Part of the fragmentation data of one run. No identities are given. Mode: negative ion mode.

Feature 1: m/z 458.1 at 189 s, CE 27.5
mz[381.1]=5, mz[398.1]=6,
mz[399.1]=100, mz[440.1]=7

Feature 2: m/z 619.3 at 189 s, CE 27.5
mz[208.2]=12, mz[211.1]=18,
mz[226.1]=25, mz[365.2]=5,
mz[409.3]=13, mz[504.3]=15,
mz[575.4]=100, mz[576.4]=39,
mz[601.3]=8, mz[602.2]=4

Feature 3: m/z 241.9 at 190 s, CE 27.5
mz[224.9]=100, mz[225.9]=6

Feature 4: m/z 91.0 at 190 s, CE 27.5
mz[59.0]=6, mz[71.0]=8,
mz[75.0]=1, mz[89.0]=2,
mz[90.9]=100

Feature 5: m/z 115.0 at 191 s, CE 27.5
mz[70.9]=2, mz[96.8]=2,
mz[114.9]=100

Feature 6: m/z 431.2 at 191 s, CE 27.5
mz[273.1]=6, mz[275.1]=14,
mz[305.3]=13, mz[319.1]=79,
mz[320.2]=16, mz[349.1]=47,
mz[350.1]=10, mz[351.2]=100,
mz[352.2]=21

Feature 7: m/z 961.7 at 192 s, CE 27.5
mz[677.6]=11, mz[855.7]=7,
mz[868.8]=5, mz[877.6]=17,
mz[878.6]=5, mz[882.1]=8,
mz[882.7]=6, mz[904.2]=18,
mz[930.6]=11, mz[931.6]=9,
mz[939.7]=100, mz[940.7]=25

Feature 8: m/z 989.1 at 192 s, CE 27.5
mz[949.1]=12, mz[950.1]=5,
mz[957.7]=100, mz[958.6]=45,
mz[966.5]=43, mz[967.1]=81,
mz[967.9]=14, mz[970.9]=35,
mz[972.0]=5

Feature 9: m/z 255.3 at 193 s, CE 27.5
mz[86.1]=11, mz[138.9]=8,
mz[154.2]=5, mz[178.8]=10,
mz[181.1]=13, mz[182.2]=17,
mz[183.0]=13, mz[184.1]=9,
mz[192.0]=17, mz[193.1]=10,
mz[199.0]=8, mz[209.8]=25,
mz[211.1]=60, mz[212.1]=41,
mz[213.2]=8, mz[222.8]=25,
mz[233.0]=9, mz[236.5]=18,
mz[237.1]=100, mz[238.1]=30,
mz[240.4]=12, mz[255.3]=35

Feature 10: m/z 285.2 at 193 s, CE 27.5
mz[113.0]=9, mz[131.0]=100,
mz[132.0]=11, mz[194.1]=13,
mz[197.1]=30, mz[210.1]=58,
mz[211.1]=15, mz[222.3]=6,
mz[223.2]=8, mz[224.2]=9,
mz[240.0]=8, mz[241.1]=68,
mz[241.9]=15, mz[266.1]=8,
mz[267.1]=17

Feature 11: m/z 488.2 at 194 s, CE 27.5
mz[376.1]=9, mz[406.3]=11,
mz[408.3]=100, mz[409.3]=21

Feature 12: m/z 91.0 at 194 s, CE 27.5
mz[59.0]=5, mz[71.0]=5,
mz[89.0]=4, mz[90.9]=100

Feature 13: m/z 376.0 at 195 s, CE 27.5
mz[332.0]=100, mz[333.1]=9

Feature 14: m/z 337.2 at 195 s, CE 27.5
mz[293.0]=100, mz[294.2]=15

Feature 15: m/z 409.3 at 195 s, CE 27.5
mz[329.2]=100, mz[330.3]=20

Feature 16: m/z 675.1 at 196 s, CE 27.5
mz[277.1]=9, mz[293.1]=34,
mz[337.0]=100, mz[338.2]=13

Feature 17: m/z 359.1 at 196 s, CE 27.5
mz[313.2]=8, mz[315.0]=100,
mz[316.1]=19

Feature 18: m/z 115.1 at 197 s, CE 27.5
mz[71.0]=2, mz[97.0]=1,
mz[114.9]=100

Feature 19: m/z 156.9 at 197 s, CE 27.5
mz[98.8]=1, mz[111.1]=1,
mz[112.4]=1, mz[113.1]=7,
mz[125.1]=1, mz[126.9]=1,
mz[129.0]=1, mz[139.0]=7,
mz[157.0]=100

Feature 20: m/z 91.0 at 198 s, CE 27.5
mz[58.9]=6, mz[71.0]=8,
mz[89.0]=2, mz[90.9]=100

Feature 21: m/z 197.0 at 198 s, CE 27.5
mz[125.0]=100, mz[153.0]=11,
mz[154.0]=4, mz[165.0]=30,
mz[179.1]=11, mz[180.1]=4,
mz[181.0]=15

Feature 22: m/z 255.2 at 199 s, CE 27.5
mz[74.0]=7, mz[87.0]=5,
mz[130.9]=7, mz[180.2]=12,
mz[211.1]=100, mz[212.1]=13,
mz[237.0]=15, mz[255.4]=10

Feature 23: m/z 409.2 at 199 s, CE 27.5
mz[179.9]=5, mz[281.2]=6,
mz[282.2]=16, mz[329.2]=100,
mz[330.3]=23, mz[365.3]=7,
mz[392.2]=8

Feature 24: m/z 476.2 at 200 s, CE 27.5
mz[281.0]=100, mz[282.1]=5

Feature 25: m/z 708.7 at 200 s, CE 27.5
mz[597.7]=6, mz[663.2]=4,
mz[677.5]=13, mz[686.5]=100,
mz[687.2]=80, mz[689.1]=4,
mz[691.0]=6

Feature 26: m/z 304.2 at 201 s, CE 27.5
mz[260.1]=100

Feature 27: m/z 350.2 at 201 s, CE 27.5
mz[211.1]=10, mz[245.0]=21,
mz[263.0]=100

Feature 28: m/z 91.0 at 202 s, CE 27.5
mz[59.0]=5, mz[70.9]=7,
mz[88.9]=2, mz[91.0]=100

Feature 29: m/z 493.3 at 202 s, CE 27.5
mz[330.3]=4, mz[365.2]=4,
mz[402.4]=5, mz[411.2]=8,
mz[429.4]=26, mz[430.4]=10,
mz[447.3]=46, mz[448.1]=15,
mz[449.0]=8, mz[450.2]=5,
mz[474.0]=16, mz[475.3]=100,
mz[476.4]=33

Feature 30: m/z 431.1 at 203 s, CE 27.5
mz[241.2]=11, mz[243.2]=4,
mz[273.2]=22, mz[274.3]=5,
mz[275.2]=21, mz[276.1]=5,
mz[287.0]=6, mz[290.2]=5,
mz[305.1]=45, mz[306.2]=8,
mz[317.1]=8, mz[319.1]=92,
mz[320.2]=15, mz[337.3]=5,
mz[349.1]=100, mz[350.2]=25,
mz[351.1]=73, mz[352.2]=11,
mz[412.2]=10, mz[413.3]=8

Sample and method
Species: Rattus norvegicus
Acquired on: Thermo Q Exactive Orbitrap
Preparation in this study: Brain hemisphere flash frozen in liquid nitrogen; reversed phase ACE Excel 2 C18-PFP column (100 x 2.1 mm, 2 um); Thermo Q Exactive Orbitrap, positive and negative modes.
Run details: material: brain tissue; method: negative mode, reversed phase C18-PFP; chromatography: Reversed phase; ACE Excel 2 C18-PFP (100 x 2.1mm, 2um)
Title: Cocaine administration and withdrawal
